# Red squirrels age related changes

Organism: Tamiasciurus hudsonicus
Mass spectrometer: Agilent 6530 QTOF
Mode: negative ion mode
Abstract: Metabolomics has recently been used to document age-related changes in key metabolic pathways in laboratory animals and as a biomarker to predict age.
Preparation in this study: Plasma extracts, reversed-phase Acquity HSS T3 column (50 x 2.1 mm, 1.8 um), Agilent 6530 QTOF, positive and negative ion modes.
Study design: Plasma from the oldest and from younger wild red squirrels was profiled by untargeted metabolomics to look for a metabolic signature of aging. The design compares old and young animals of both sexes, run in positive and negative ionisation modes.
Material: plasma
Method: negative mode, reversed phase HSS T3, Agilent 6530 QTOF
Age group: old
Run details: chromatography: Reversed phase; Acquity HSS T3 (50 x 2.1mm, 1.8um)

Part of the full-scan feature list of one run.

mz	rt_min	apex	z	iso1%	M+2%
948.530	23.55	1.5e3	1	62	-
866.574	23.55	1.5e3	-	-	-
640.550	23.55	1.5e3	-	-	-
998.556	23.56	4.7e3	-	-	-
607.390	23.56	4.4e3	1	40	32
992.539	23.56	1.6e3	1	64	-
683.461	23.57	5.4e3	1	45	-
597.357	23.57	2.4e3	1	40	-
758.535	23.59	6.8e3	1	44	21
687.490	23.59	1.6e3	-	-	-
836.556	23.60	6.4e3	1	52	43
914.574	23.60	6.1e3	1	58	27
555.441	23.60	6.0e3	1	38	-
685.469	23.60	2.7e3	-	-	-
830.557	23.60	2.2e3	-	-	-
461.364	23.61	2.9e3	-	-	-
982.560	23.61	2.0e3	1	60	28
904.550	23.61	1.7e3	1	69	64
929.554	23.61	1.6e3	-	-	-
778.567	23.61	4.9e3	1	49	22
497.340	23.61	3.1e3	1	29	30
768.539	23.61	3.0e3	1	49	60
732.561	23.61	2.8e3	-	-	-
462.371	23.61	2.2e3	1	37	-
798.531	23.62	4.1e3	1	52	-
910.575	23.62	3.5e3	1	70	-
682.396	23.62	2.0e3	-	-	-
677.500	23.63	5.8e3	1	49	14
667.471	23.63	4.7e3	1	42	44
813.660	23.63	3.9e3	1	56	51
668.469	23.63	2.0e3	-	-	-
673.470	23.63	1.9e3	1	53	-
954.568	23.64	5.8e3	1	55	-
876.556	23.64	5.3e3	1	64	-
818.554	23.64	3.9e3	1	49	-
894.581	23.64	1.9e3	1	54	-
944.543	23.64	1.6e3	-	-	-
871.590	23.65	4.1e3	1	68	-
577.422	23.65	2.3e3	1	34	-
898.577	23.65	2.0e3	1	54	60
918.571	23.66	2.1e3	1	63	-
663.443	23.66	2.1e3	-	-	-
619.417	23.66	1.6e3	1	50	-
782.535	23.66	1.6e3	1	64	-
379.282	23.66	6.8e3	1	30	-
629.238	23.66	2.9e3	1	58	25
411.221	23.66	2.5e3	-	-	-
441.235	23.66	2.1e3	-	-	-
357.300	23.66	1.9e3	-	-	-
750.547	23.67	7.2e3	1	62	-
459.226	23.67	6.6e3	1	27	43
440.224	23.67	5.3e3	-	-	-
498.230	23.67	4.5e3	1	48	-
709.502	23.67	3.0e3	1	50	64
840.541	23.67	2.5e3	1	62	-
787.523	23.67	2.4e3	1	54	-
615.237	23.67	2.4e3	1	53	-
749.545	23.67	2.3e3	-	-	-
430.196	23.67	2.1e3	1	43	52
474.223	23.67	1.9e3	-	-	-
449.197	23.67	1.9e3	1	24	86
470.265	23.67	1.8e3	1	47	-
482.255	23.67	1.5e3	-	-	-
876.574	23.68	3.6e3	1	59	-
784.523	23.68	2.0e3	1	42	27
662.456	23.70	1.7e3	-	-	-
564.403	23.71	2.3e3	-	-	-
361.167	23.71	1.7e3	-	-	-
652.455	23.71	9.0e3	1	43	11
980.549	23.71	2.3e3	-	-	-
207.923	23.71	2.0e3	-	-	-
642.428	23.71	1.5e3	1	56	-
878.567	23.72	2.9e3	1	65	46
836.542	23.72	2.8e3	-	-	-
513.339	23.72	1.7e3	-	-	-
842.554	23.73	6.2e3	1	52	-
524.364	23.73	1.5e3	-	-	-
337.311	23.74	9.8e3	1	27	-
510.266	23.74	5.5e3	1	48	-
762.567	23.74	4.3e3	-	-	-
876.590	23.74	3.6e3	-	-	-
956.582	23.74	3.1e3	1	53	-
752.542	23.74	2.7e3	1	46	-
872.600	23.75	3.8e3	1	52	-
866.559	23.75	1.7e3	1	52	-
557.457	23.76	8.7e3	1	36	10
772.541	23.76	5.8e3	1	51	-
684.411	23.76	3.1e3	-	-	-
718.503	23.76	1.8e3	-	-	-
735.521	23.76	5.1e3	1	44	45
620.293	23.76	2.9e3	-	-	-
881.528	23.76	2.0e3	1	66	-
868.571	23.77	5.8e3	1	59	-
813.534	23.77	5.0e3	1	57	-
803.513	23.77	1.6e3	-	-	-
912.566	23.78	5.7e3	1	56	-
834.543	23.78	5.6e3	1	54	-
756.520	23.78	2.3e3	1	70	-
812.504	23.79	2.1e3	-	-	-
902.538	23.79	2.1e3	1	55	-
818.554	23.80	4.1e3	1	49	-
765.575	23.81	7.6e3	1	45	12
833.563	23.81	2.4e3	-	-	-
775.560	23.81	2.3e3	-	-	-
428.187	23.81	1.9e3	-	-	-
848.591	23.81	1.8e3	1	44	-
755.545	23.81	1.7e3	-	-	-
710.598	23.81	1.6e3	1	62	-
279.233	23.81	1.4e3	-	-	-
760.559	23.82	5.5e3	1	43	-
750.529	23.82	3.3e3	1	56	43
665.455	23.82	2.2e3	-	-	-
293.331	23.82	1.7e3	-	-	-
102.950	23.82	1.6e3	-	-	-
619.289	23.83	8.0e3	-	-	-
685.475	23.83	4.0e3	1	43	-
810.531	23.83	2.0e3	1	52	-
687.485	23.83	1.9e3	1	39	-
675.483	23.83	1.7e3	1	56	-
695.509	23.84	5.5e3	1	41	17
867.525	23.85	1.9e3	-	-	-
954.567	23.86	4.1e3	1	58	-
876.555	23.86	2.7e3	1	61	52
801.538	23.86	7.0e3	1	51	20
723.522	23.86	6.6e3	1	44	49
788.510	23.86	3.2e3	1	42	42
786.531	23.87	8.2e3	1	44	-
763.561	23.87	3.9e3	-	-	-
866.521	23.87	3.5e3	-	-	-
869.536	23.87	2.5e3	-	-	-
791.511	23.87	2.5e3	-	-	-
136.892	23.88	2.1e3	-	-	-
363.328	23.88	1.9e3	-	-	-
934.508	23.89	1.7e3	-	-	-
487.305	23.89	1.5e3	-	-	-
134.892	23.90	3.7e3	-	-	-
134.865	23.90	3.5e3	-	-	-
115.956	23.90	1.7e3	-	-	-
163.898	23.91	6.7e3	-	-	-
129.936	23.91	6.1e3	-	-	-
669.485	23.91	5.6e3	-	-	-
119.908	23.91	5.1e3	-	-	-
616.515	23.91	3.1e3	1	40	-
132.868	23.91	3.0e3	-	-	-
606.488	23.91	2.9e3	1	48	48
118.926	23.91	1.6e3	-	-	-
153.869	23.91	1.5e3	-	-	-
679.515	23.91	4.9e3	1	43	-
128.950	23.91	2.5e3	-	-	-
860.559	23.91	2.0e3	-	-	-
671.487	23.91	1.9e3	-	-	-
311.170	23.91	1.9e3	-	-	-
205.839	23.91	1.7e3	-	-	-
938.570	23.91	1.6e3	1	59	-
870.585	23.92	7.4e3	-	-	-
248.961	23.92	4.6e3	-	-	-
325.308	23.92	3.4e3	-	-	-
180.973	23.92	2.0e3	-	-	-
121.904	23.92	2.0e3	-	-	-
98.939	23.92	2.0e3	-	-	-
393.298	23.92	1.7e3	-	-	-
351.185	23.93	3.1e3	-	-	-
165.895	23.93	2.6e3	-	-	-
242.943	23.93	2.0e3	-	-	-
102.945	23.93	1.7e3	-	-	-
782.532	23.93	1.5e3	-	-	-
173.926	23.94	7.2e3	-	-	-
386.236	23.94	2.4e3	1	41	-
110.976	23.94	2.2e3	-	-	-
863.563	23.94	1.8e3	-	-	-
890.606	23.94	1.8e3	1	50	-
565.369	23.95	5.2e3	1	34	43
668.581	23.95	4.1e3	1	53	-
764.511	23.95	3.6e3	1	53	-
842.522	23.95	3.2e3	1	54	-
838.519	23.95	3.0e3	1	55	-
916.534	23.95	2.8e3	1	58	29
766.527	23.95	1.8e3	1	59	-
663.448	23.95	1.7e3	-	-	-
179.056	23.95	1.7e3	-	-	-
201.888	23.95	1.6e3	-	-	-
544.451	23.95	1.6e3	1	52	-
362.946	23.96	5.3e3	1	33	-
734.535	23.96	5.0e3	1	43	-
760.498	23.96	2.7e3	1	44	-
348.951	23.96	2.5e3	-	-	-
554.478	23.96	2.0e3	1	41	-
136.896	23.96	1.7e3	-	-	-
786.538	23.96	6.1e3	1	53	-
173.958	23.96	5.9e3	-	-	-
174.956	23.96	4.4e3	-	-	-
231.931	23.96	3.5e3	-	-	-
376.926	23.96	1.8e3	-	-	-
171.947	23.97	1.5e3	-	-	-
759.564	23.99	1.6e3	-	-	-
736.495	24.00	7.6e3	1	41	19
882.505	24.00	4.1e3	1	48	49
954.507	24.00	2.3e3	1	59	-
960.519	24.01	5.6e3	1	53	-
136.894	24.01	1.5e3	-	-	-
